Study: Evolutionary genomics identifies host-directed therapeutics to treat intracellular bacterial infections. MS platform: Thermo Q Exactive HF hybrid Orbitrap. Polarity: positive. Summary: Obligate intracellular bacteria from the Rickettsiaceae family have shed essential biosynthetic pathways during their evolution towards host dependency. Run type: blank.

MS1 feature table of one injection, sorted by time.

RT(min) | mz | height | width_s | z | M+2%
1.42 | 173.0784 | 8.0e5 | 2 | - | -
1.42 | 196.1549 | 7.7e5 | 2 | - | -
1.42 | 130.0863 | 5.7e5 | 4 | - | -
1.42 | 200.2370 | 5.3e5 | 2 | - | -
1.42 | 116.1434 | 5.0e5 | 13 | - | -
1.42 | 430.3889 | 3.8e5 | 2 | - | -
1.42 | 411.8193 | 3.3e5 | 4 | - | -
1.42 | 402.3575 | 3.3e5 | 6 | - | -
1.42 | 125.1073 | 3.2e5 | 10 | - | -
1.42 | 182.9699 | 3.1e5 | 7 | - | -
1.42 | 304.9162 | 3.0e5 | 8 | - | -
1.42 | 328.3207 | 2.7e5 | 5 | - | -
1.42 | 428.3733 | 2.6e5 | 4 | - | -
1.42 | 219.1741 | 2.4e5 | 10 | - | -
1.42 | 330.3364 | 2.2e5 | 6 | - | -
1.42 | 497.7188 | 1.8e5 | 6 | - | -
1.42 | 358.8221 | 1.6e5 | 5 | - | -
1.42 | 88.1121 | 9.1e5 | 96 | - | -
1.42 | 132.1019 | 6.9e5 | 31 | - | -
1.42 | 138.0913 | 6.9e5 | 3 | - | -
1.42 | 206.1387 | 3.6e5 | 4 | - | -
1.42 | 204.0978 | 2.8e5 | 8 | - | -
1.42 | 385.3784 | 2.8e5 | 2 | - | -
1.42 | 111.0917 | 2.2e5 | 2 | - | -
1.42 | 495.7202 | 2.2e5 | 7 | - | -
1.42 | 201.9758 | 1.8e5 | 3 | - | -
1.42 | 87.0805 | 1.6e5 | 2 | - | -
1.42 | 117.0659 | 1.5e5 | 4 | - | -
1.42 | 73.0648 | 1.5e5 | 11 | - | -
1.42 | 82.0652 | 1.4e5 | 2 | - | -
1.42 | 223.0148 | 1.3e5 | 5 | - | -
1.42 | 235.1689 | 1.2e5 | 5 | - | -
1.43 | 216.0947 | 4.4e5 | 17 | - | -
1.43 | 98.9722 | 1.5e5 | 7 | - | -
1.43 | 160.0228 | 1.1e5 | 3 | - | -
1.45 | 182.1902 | 2.0e5 | 6 | - | -
1.45 | 196.1188 | 1.2e5 | 25 | - | -
1.45 | 141.9533 | 3.8e5 | 9 | - | -
1.45 | 214.1489 | 1.9e5 | 2 | - | -
1.45 | 302.9147 | 1.5e5 | 3 | - | -
1.45 | 145.0140 | 1.0e5 | 12 | - | -
1.46 | 182.9406 | 3.3e5 | 5 | - | -
1.46 | 317.8895 | 1.6e5 | 18 | - | -
1.46 | 342.9246 | 1.6e5 | 15 | - | -
1.46 | 149.0597 | 1.5e5 | 2 | - | -
1.47 | 290.2687 | 1.1e6 | 5 | 1 | -
1.47 | 196.1590 | 2.8e5 | 9 | - | -
1.47 | 319.8885 | 2.5e5 | 21 | - | -
1.47 | 336.9079 | 1.1e5 | 5 | - | -
1.47 | 142.9866 | 1.1e5 | 3 | - | -
1.47 | 98.9841 | 9.1e4 | 2 | - | -
1.47 | 235.1003 | 8.8e4 | 2 | - | -
1.47 | 156.1132 | 3.1e5 | 2 | - | -
1.47 | 163.9648 | 1.8e5 | 10 | - | -
1.47 | 153.9823 | 9.6e4 | 4 | - | -
1.48 | 200.9721 | 2.4e5 | 6 | - | -
1.48 | 214.0703 | 1.5e5 | 9 | - | -
1.48 | 144.9568 | 1.3e5 | 7 | - | -
1.48 | 177.1485 | 1.3e5 | 4 | - | -
1.48 | 253.1794 | 1.3e5 | 6 | - | -
1.49 | 178.9905 | 1.6e5 | 13 | - | -
1.49 | 272.9022 | 1.4e5 | 7 | - | -
1.49 | 538.7223 | 1.4e5 | 6 | - | -
1.49 | 392.7918 | 1.1e5 | 4 | - | -
1.49 | 149.1172 | 2.0e5 | 8 | - | -
1.49 | 404.8158 | 1.2e5 | 7 | - | -
1.49 | 117.0910 | 9.8e4 | 5 | - | -
1.50 | 142.9911 | 7.4e5 | 6 | - | -
1.50 | 227.1752 | 6.8e5 | 7 | - | -
1.50 | 90.0550 | 3.4e5 | 98 | - | -
1.50 | 104.0644 | 3.3e5 | 6 | - | -
1.50 | 302.3051 | 2.7e5 | 28 | - | -
1.50 | 187.9989 | 2.6e5 | 4 | - | -
1.50 | 76.0695 | 2.3e5 | 3 | - | -
1.50 | 173.9598 | 2.3e5 | 16 | - | -
1.50 | 106.0321 | 1.9e5 | 4 | - | -
1.50 | 459.8585 | 1.6e5 | 9 | - | -
1.50 | 314.8495 | 1.4e5 | 8 | - | -
1.50 | 343.9236 | 1.4e5 | 5 | - | -
1.50 | 339.9284 | 1.4e5 | 6 | - | -
1.50 | 170.0270 | 1.0e5 | 9 | - | -
1.50 | 192.1576 | 9.1e4 | 4 | - | -
1.50 | 221.1383 | 8.5e4 | 3 | - | -
1.51 | 105.0707 | 5.2e5 | 6 | - | -
1.51 | 133.9269 | 2.7e5 | 23 | - | -
1.51 | 222.0218 | 2.0e5 | 3 | - | -
1.51 | 356.2794 | 1.5e5 | 19 | - | -
1.51 | 171.9593 | 1.5e5 | 25 | - | -
1.51 | 146.9734 | 1.3e5 | 7 | - | -
1.51 | 214.1119 | 1.2e5 | 5 | - | -
1.51 | 111.0917 | 1.0e5 | 9 | - | -
1.51 | 317.8994 | 9.1e4 | 4 | - | -
1.51 | 77.0390 | 3.4e5 | 5 | - | -
1.51 | 231.1225 | 1.2e5 | 4 | - | -
1.51 | 214.1084 | 1.0e5 | 3 | - | -
1.52 | 141.9648 | 1.8e5 | 4 | - | -
1.52 | 304.2480 | 1.3e5 | 12 | - | -
1.52 | 114.0550 | 1.2e5 | 9 | - | -
1.52 | 356.7666 | 1.2e5 | 10 | - | -
1.52 | 177.1120 | 1.0e5 | 4 | - | -
1.52 | 102.0550 | 8.7e4 | 5 | - | -
1.52 | 196.2186 | 7.6e4 | 3 | - | -
1.53 | 123.9643 | 2.9e5 | 20 | - | -
1.53 | 147.9836 | 6.7e5 | 35 | - | -
1.53 | 144.9888 | 3.1e5 | 18 | - | -
1.53 | 96.9613 | 2.1e5 | 12 | - | -
1.53 | 146.9873 | 1.2e5 | 4 | - | -
1.54 | 110.5218 | 1.1e6 | 2 | - | -
1.54 | 196.1786 | 2.4e5 | 14 | - | -
1.54 | 183.0013 | 2.0e5 | 8 | - | -
1.54 | 184.0177 | 1.6e5 | 26 | - | -
1.54 | 339.3449 | 1.3e5 | 6 | - | -
1.54 | 228.2320 | 1.0e5 | 10 | - | -
1.54 | 144.1383 | 9.9e4 | 5 | - | -
1.54 | 76.0393 | 8.4e4 | 6 | - | -
1.54 | 108.1260 | 7.9e4 | 3 | - | -
1.54 | 130.5333 | 7.8e4 | 2 | - | -
1.54 | 249.1850 | 7.6e4 | 5 | - | -
1.55 | 295.8705 | 2.4e5 | 9 | - | -
1.55 | 231.1228 | 1.1e5 | 6 | - | -
1.55 | 142.9963 | 1.1e5 | 13 | - | -
1.55 | 133.9599 | 9.2e4 | 6 | - | -
1.55 | 170.9609 | 3.5e5 | 25 | - | -
1.55 | 214.1052 | 2.1e5 | 10 | - | -
1.55 | 183.0322 | 2.0e5 | 4 | - | -
1.55 | 147.9773 | 1.5e5 | 9 | - | -
1.55 | 98.9842 | 1.0e5 | 5 | - | -
1.55 | 211.9875 | 9.1e4 | 6 | - | -
1.56 | 170.9851 | 4.8e5 | 5 | - | -
1.56 | 180.0219 | 4.8e5 | 8 | - | -
1.56 | 308.8576 | 4.0e5 | 14 | - | -
1.56 | 144.9754 | 2.8e5 | 9 | - | -
1.56 | 224.9882 | 2.7e5 | 13 | - | -
1.56 | 399.7918 | 1.4e5 | 12 | - | -
1.56 | 413.7612 | 1.3e5 | 14 | - | -
1.56 | 91.5048 | 1.3e5 | 8 | - | -
1.56 | 230.0050 | 1.2e5 | 10 | - | -
1.56 | 406.8263 | 1.0e5 | 5 | - | -
1.56 | 330.3364 | 1.0e5 | 3 | - | -
1.56 | 232.1137 | 9.7e4 | 5 | - | -
1.56 | 321.8863 | 8.2e4 | 4 | - | -
1.57 | 142.9911 | 7.6e5 | 12 | - | -
1.57 | 316.8911 | 3.0e5 | 22 | - | -
1.57 | 322.8830 | 2.9e5 | 21 | - | -
1.57 | 208.1542 | 2.7e5 | 7 | - | -
1.57 | 176.9527 | 2.4e5 | 20 | - | -
1.57 | 136.0215 | 1.5e5 | 14 | - | -
1.57 | 221.9937 | 1.5e5 | 9 | - | -
1.57 | 382.9266 | 1.1e5 | 5 | - | -
1.57 | 60.0810 | 1.1e5 | 7 | - | -
1.57 | 435.8187 | 1.0e5 | 3 | - | -
1.57 | 276.8967 | 9.7e4 | 4 | - | -
1.57 | 140.9853 | 8.4e4 | 7 | - | -
1.57 | 145.9792 | 2.8e5 | 20 | - | -
1.57 | 196.1800 | 2.7e5 | 14 | - | -
1.57 | 196.1548 | 1.4e5 | 5 | - | -
1.57 | 411.8189 | 1.3e5 | 5 | - | -
1.57 | 235.1537 | 1.2e5 | 3 | - | -
1.57 | 226.1801 | 1.2e5 | 11 | - | -
1.57 | 144.9501 | 1.2e5 | 13 | - | -
1.57 | 190.1226 | 9.9e4 | 3 | - | -
1.57 | 125.0710 | 8.2e4 | 6 | - | -
1.58 | 131.9297 | 6.3e5 | 32 | - | -
1.58 | 152.1280 | 1.8e5 | 12 | - | -
1.58 | 142.9866 | 9.6e4 | 6 | - | -
1.59 | 110.5219 | 9.4e5 | 4 | - | -
1.59 | 94.0652 | 1.9e5 | 7 | - | -
1.59 | 217.9795 | 1.3e5 | 9 | - | -
1.59 | 166.0863 | 1.0e5 | 9 | - | -
1.59 | 196.5493 | 9.4e4 | 4 | - | -
1.59 | 87.0441 | 9.1e4 | 10 | - | -
1.59 | 89.9399 | 9.0e4 | 4 | - | -
1.59 | 179.1280 | 7.9e4 | 3 | - | -
1.60 | 184.0581 | 1.4e5 | 8 | - | -
1.60 | 96.0444 | 1.1e5 | 17 | - | -
1.60 | 213.0870 | 9.5e4 | 4 | - | -
1.60 | 144.9758 | 2.2e5 | 5 | - | -
1.60 | 279.8577 | 1.0e5 | 7 | - | -
1.61 | 104.0706 | 2.1e5 | 5 | - | -
1.61 | 210.1337 | 1.2e5 | 11 | - | -
1.61 | 166.9987 | 1.1e5 | 7 | - | -
1.61 | 76.0696 | 1.1e5 | 2 | - | -
1.61 | 211.0965 | 1.1e5 | 4 | - | -
1.61 | 254.1595 | 1.1e5 | 8 | - | -
1.61 | 300.2896 | 9.4e4 | 6 | - | -
1.61 | 447.8188 | 8.9e4 | 6 | - | -
1.61 | 497.7192 | 8.6e4 | 2 | - | -
1.61 | 339.9288 | 8.4e4 | 4 | - | -
1.61 | 192.1576 | 7.7e4 | 3 | - | -
1.62 | 77.0391 | 2.8e5 | 5 | - | -
1.62 | 147.9520 | 9.9e4 | 11 | - | -
1.62 | 324.8798 | 8.7e4 | 7 | - | -
1.62 | 114.9563 | 8.5e4 | 5 | - | -
1.62 | 425.7887 | 1.1e5 | 9 | - | -
1.62 | 90.0083 | 1.1e5 | 5 | - | -
1.62 | 87.0041 | 1.1e5 | 3 | - | -
1.62 | 99.9694 | 9.8e4 | 8 | - | -
1.63 | 84.0638 | 8.6e4 | 4 | - | -
1.64 | 226.2164 | 2.5e5 | 27 | - | -
1.64 | 178.9492 | 1.7e5 | 10 | - | -
1.64 | 184.9331 | 1.4e5 | 5 | - | -
1.64 | 426.7980 | 9.7e4 | 5 | - | -
1.64 | 144.1020 | 8.9e4 | 4 | - | -
1.64 | 164.1434 | 8.3e4 | 4 | - | -
1.64 | 320.8841 | 8.3e5 | 22 | 1 | -
1.64 | 191.1543 | 6.4e5 | 14 | - | -
1.64 | 116.0819 | 5.6e5 | 24 | - | -
1.64 | 190.9670 | 1.7e5 | 20 | - | -
1.64 | 403.8285 | 1.3e5 | 4 | - | -
1.64 | 186.1850 | 1.2e5 | 5 | - | -
1.64 | 157.0058 | 1.1e5 | 9 | - | -
1.64 | 356.7664 | 9.3e4 | 5 | - | -
1.65 | 110.5219 | 8.0e5 | 2 | - | -
1.65 | 149.9404 | 1.3e5 | 18 | - | -
1.65 | 88.9321 | 1.1e5 | 7 | - | -
1.66 | 84.0808 | 9.8e5 | 4 | - | -
1.66 | 130.1521 | 2.8e5 | 4 | - | -
1.66 | 141.9521 | 1.8e5 | 10 | - | -
1.66 | 231.1230 | 1.2e5 | 5 | - | -
1.66 | 130.5334 | 7.9e4 | 4 | - | -
1.66 | 174.9569 | 3.7e5 | 20 | - | -
1.66 | 141.0658 | 3.5e5 | 7 | - | -
1.66 | 84.0444 | 2.8e5 | 16 | - | -
1.66 | 423.7901 | 2.0e5 | 6 | - | -
1.66 | 182.9986 | 1.9e5 | 21 | - | -
1.66 | 111.5190 | 1.3e5 | 5 | - | -
1.66 | 180.9945 | 1.1e5 | 4 | - | -
1.66 | 244.1908 | 1.0e5 | 5 | - | -
1.66 | 337.1206 | 7.7e4 | 6 | - | -
1.67 | 114.0914 | 1.2e6 | 6 | - | -
1.67 | 310.8550 | 2.5e5 | 15 | - | -
1.67 | 183.0317 | 1.9e5 | 9 | - | -
1.67 | 88.5092 | 1.5e5 | 9 | - | -
1.67 | 112.5196 | 1.4e5 | 10 | - | -
1.67 | 415.7588 | 1.4e5 | 11 | - | -
1.67 | 172.1526 | 1.2e5 | 11 | - | -
1.67 | 194.1177 | 1.2e5 | 5 | - | -
1.67 | 254.1597 | 1.1e5 | 3 | - | -
1.67 | 72.0557 | 1.1e5 | 14 | - | -
1.67 | 199.0005 | 1.1e5 | 11 | - | -
1.67 | 98.9721 | 9.9e4 | 4 | - | -
1.68 | 130.1531 | 4.3e5 | 3 | - | -
1.68 | 144.9751 | 2.0e5 | 5 | - | -
1.68 | 180.9850 | 1.2e5 | 3 | - | -
1.68 | 142.9836 | 1.2e5 | 12 | - | -
1.68 | 361.8196 | 1.1e5 | 3 | - | -
1.68 | 173.9563 | 1.1e5 | 10 | - | -
1.68 | 173.0784 | 1.0e5 | 9 | - | -
1.68 | 76.0394 | 9.6e4 | 4 | - | -
1.68 | 177.9798 | 9.5e4 | 7 | - | -
1.69 | 232.1138 | 9.7e4 | 6 | - | -
1.70 | 240.1806 | 1.0e5 | 4 | - | -
1.70 | 115.9640 | 1.9e5 | 7 | - | -
1.70 | 287.8791 | 1.1e5 | 4 | - | -
1.70 | 115.0753 | 1.1e5 | 9 | - | -
1.70 | 142.9963 | 1.0e5 | 5 | - | -
1.70 | 111.0916 | 8.6e4 | 2 | - | -
1.71 | 77.0391 | 2.7e5 | 5 | - | -
1.71 | 354.7687 | 2.5e5 | 21 | - | -
1.71 | 136.1121 | 1.1e5 | 7 | - | -
1.71 | 73.0760 | 1.1e5 | 5 | - | -
1.71 | 166.0863 | 1.1e5 | 8 | - | -
1.71 | 167.1067 | 1.0e5 | 3 | - | -
1.72 | 96.9613 | 1.8e5 | 10 | - | -
1.72 | 196.1554 | 1.3e5 | 4 | - | -
1.72 | 392.7925 | 1.0e5 | 6 | - | -
1.72 | 183.0026 | 8.9e4 | 8 | - | -
1.72 | 169.1263 | 8.4e4 | 2 | - | -
1.72 | 75.0553 | 7.6e4 | 3 | - | -
1.73 | 110.5218 | 7.8e5 | 8 | - | -
1.73 | 182.9759 | 6.9e5 | 11 | - | -
1.73 | 137.0000 | 5.3e5 | 13 | - | -
1.73 | 182.9764 | 5.2e5 | 8 | - | -
1.73 | 449.8138 | 3.6e5 | 13 | - | -
1.73 | 196.1590 | 2.8e5 | 12 | - | -
1.73 | 89.0597 | 2.5e5 | 14 | - | -
1.73 | 182.9396 | 2.0e5 | 5 | - | -
1.73 | 256.0267 | 1.5e5 | 8 | - | -
1.73 | 287.8980 | 1.1e5 | 3 | - | -
1.73 | 142.9866 | 1.0e5 | 3 | - | -
1.73 | 211.0965 | 8.9e4 | 6 | - | -
1.73 | 141.9898 | 8.5e4 | 9 | - | -
1.73 | 95.9734 | 2.8e5 | 13 | - | -
1.73 | 204.9913 | 1.3e5 | 18 | - | -
1.73 | 230.0050 | 1.1e5 | 2 | - | -
1.73 | 102.0550 | 9.9e4 | 4 | - | -
1.74 | 214.0799 | 3.9e5 | 6 | - | -
1.74 | 77.0390 | 3.1e5 | 7 | - | -
1.74 | 145.0145 | 7.6e4 | 7 | - | -
1.75 | 87.0553 | 2.7e5 | 4 | - | -
1.75 | 257.1788 | 8.9e4 | 4 | - | -
1.75 | 135.1015 | 7.2e5 | 30 | - | -
1.75 | 157.1700 | 1.8e5 | 9 | - | -
1.75 | 183.0299 | 1.8e5 | 7 | - | -
1.75 | 143.9624 | 1.1e5 | 3 | - | -
1.76 | 404.8158 | 3.7e5 | 10 | - | -
1.76 | 347.9056 | 1.6e5 | 14 | - | -
1.76 | 237.1693 | 1.4e5 | 11 | - | -
1.76 | 342.9248 | 1.3e5 | 3 | - | -
1.76 | 435.8158 | 1.2e5 | 2 | - | -
1.76 | 142.0040 | 9.3e4 | 15 | - | -
1.77 | 239.1488 | 1.3e6 | 5 | 1 | -
1.77 | 256.1753 | 1.0e6 | 5 | - | -
1.77 | 139.9986 | 4.1e5 | 15 | - | -
1.77 | 93.0448 | 2.0e5 | 14 | - | -
1.77 | 187.9808 | 1.6e5 | 3 | - | -
1.77 | 100.9570 | 1.3e5 | 21 | - | -
1.77 | 197.1676 | 1.3e5 | 22 | - | -
1.77 | 117.0910 | 1.3e5 | 9 | - | -
1.77 | 217.9800 | 1.2e5 | 8 | - | -
1.77 | 178.0353 | 1.1e5 | 4 | - | -
1.77 | 291.2725 | 9.6e4 | 3 | - | -
1.77 | 98.9711 | 8.0e4 | 2 | - | -
1.77 | 214.1014 | 4.7e5 | 3 | - | -
1.77 | 98.0136 | 2.5e5 | 5 | - | -
1.78 | 214.1050 | 1.7e5 | 4 | - | -
1.78 | 363.7897 | 1.5e5 | 2 | - | -
1.78 | 408.7874 | 1.5e5 | 10 | - | -
1.78 | 279.1588 | 1.4e5 | 20 | - | -
1.78 | 232.1135 | 8.9e4 | 5 | - | -
1.78 | 178.9905 | 8.4e4 | 5 | - | -
1.79 | 216.1955 | 1.1e5 | 5 | - | -
1.79 | 115.9641 | 1.7e5 | 19 | - | -
1.79 | 214.1457 | 1.6e5 | 16 | - | -
1.79 | 60.0809 | 9.3e4 | 3 | - | -
1.80 | 130.1544 | 9.8e5 | 5 | - | -
1.80 | 130.1859 | 4.1e5 | 11 | - | -
1.80 | 303.9083 | 2.9e5 | 6 | - | -
1.80 | 130.1697 | 2.8e5 | 2 | - | -
1.80 | 300.9141 | 2.7e5 | 3 | - | -
1.80 | 144.9753 | 2.3e5 | 19 | - | -
1.80 | 108.0807 | 2.2e5 | 164 | - | -
1.80 | 109.5239 | 1.0e5 | 6 | - | -
1.80 | 145.0143 | 9.7e4 | 11 | - | -
1.81 | 300.2015 | 9.9e5 | 4 | 1 | -
1.81 | 301.9127 | 5.9e5 | 16 | - | -
1.81 | 130.1314 | 4.4e5 | 9 | - | -
1.81 | 130.1667 | 4.3e5 | 5 | - | -
1.81 | 297.9170 | 4.2e5 | 14 | - | -
1.81 | 289.8829 | 2.7e5 | 8 | - | -
1.81 | 144.9885 | 2.6e5 | 9 | - | -
1.81 | 337.8743 | 2.2e5 | 15 | - | -
1.81 | 191.1276 | 1.1e5 | 7 | - | -
1.81 | 249.1849 | 1.1e5 | 5 | - | -
1.81 | 170.9808 | 1.1e5 | 9 | - | -
1.81 | 139.9847 | 8.2e4 | 5 | - | -
1.81 | 393.8934 | 1.6e5 | 5 | - | -
1.81 | 283.1750 | 1.6e5 | 5 | - | -
1.81 | 112.9668 | 1.1e5 | 24 | - | -
1.81 | 234.1336 | 9.7e4 | 2 | - | -
1.82 | 142.9620 | 4.5e5 | 21 | - | -
1.82 | 153.9824 | 2.1e5 | 11 | - | -
1.82 | 138.9920 | 1.2e5 | 14 | - | -
1.82 | 157.9520 | 9.2e4 | 3 | - | -
1.83 | 160.9493 | 2.8e5 | 17 | - | -
1.83 | 112.5192 | 1.6e5 | 4 | - | -
1.83 | 111.5189 | 1.2e5 | 6 | - | -
1.83 | 186.1849 | 1.1e5 | 7 | - | -
1.83 | 226.1800 | 8.6e4 | 4 | - | -
1.83 | 130.1648 | 1.1e6 | 14 | - | -
1.83 | 276.8965 | 4.0e5 | 15 | - | -
1.83 | 184.9890 | 3.4e5 | 4 | - | -
1.83 | 130.1331 | 3.3e5 | 13 | - | -
1.83 | 196.1801 | 2.6e5 | 10 | - | -
1.83 | 130.1701 | 2.2e5 | 6 | - | -
1.83 | 182.9404 | 1.6e5 | 12 | - | -
1.83 | 405.9223 | 1.0e5 | 5 | - | -
1.84 | 128.1070 | 1.8e5 | 25 | - | -
1.84 | 73.0760 | 1.5e5 | 6 | - | -
1.84 | 355.9329 | 1.4e5 | 11 | - | -
1.84 | 343.9235 | 1.1e5 | 9 | - | -
1.85 | 130.9664 | 1.1e6 | 28 | - | -
1.85 | 130.1545 | 9.8e5 | 8 | - | -
1.85 | 176.9593 | 5.3e5 | 28 | - | -
1.85 | 195.0090 | 2.8e5 | 12 | - | -
1.85 | 298.9154 | 2.5e5 | 2 | - | -
1.85 | 202.9731 | 1.8e5 | 8 | - | -
1.85 | 218.9811 | 1.5e5 | 14 | - | -
1.85 | 72.0557 | 1.4e5 | 4 | - | -
1.85 | 183.0322 | 1.3e5 | 3 | - | -
1.85 | 614.7967 | 1.2e5 | 3 | - | -
1.85 | 395.8929 | 1.1e5 | 3 | - | -
1.85 | 180.9945 | 1.0e5 | 2 | - | -
1.85 | 252.1806 | 8.9e4 | 3 | - | -
1.85 | 158.9722 | 8.3e4 | 2 | - | -
1.86 | 173.1010 | 4.1e5 | 7 | - | -
1.86 | 230.2476 | 4.0e5 | 12 | - | -
1.86 | 352.8668 | 3.1e5 | 27 | - | -
1.86 | 130.1675 | 3.0e5 | 2 | - | -
1.86 | 99.0137 | 2.6e5 | 5 | - | -
1.86 | 150.0851 | 2.1e5 | 6 | - | -
1.86 | 128.9710 | 1.2e5 | 8 | - | -
1.86 | 339.3450 | 1.1e5 | 14 | - | -
1.86 | 144.1383 | 9.0e4 | 2 | - | -
1.86 | 60.0558 | 7.9e4 | 7 | - | -
1.86 | 130.1662 | 7.5e5 | 5 | - | -
1.86 | 77.0390 | 2.7e5 | 3 | - | -
1.86 | 143.9624 | 1.0e5 | 9 | - | -
1.86 | 90.0082 | 8.5e4 | 8 | - | -
1.87 | 183.9848 | 4.0e5 | 12 | - | -
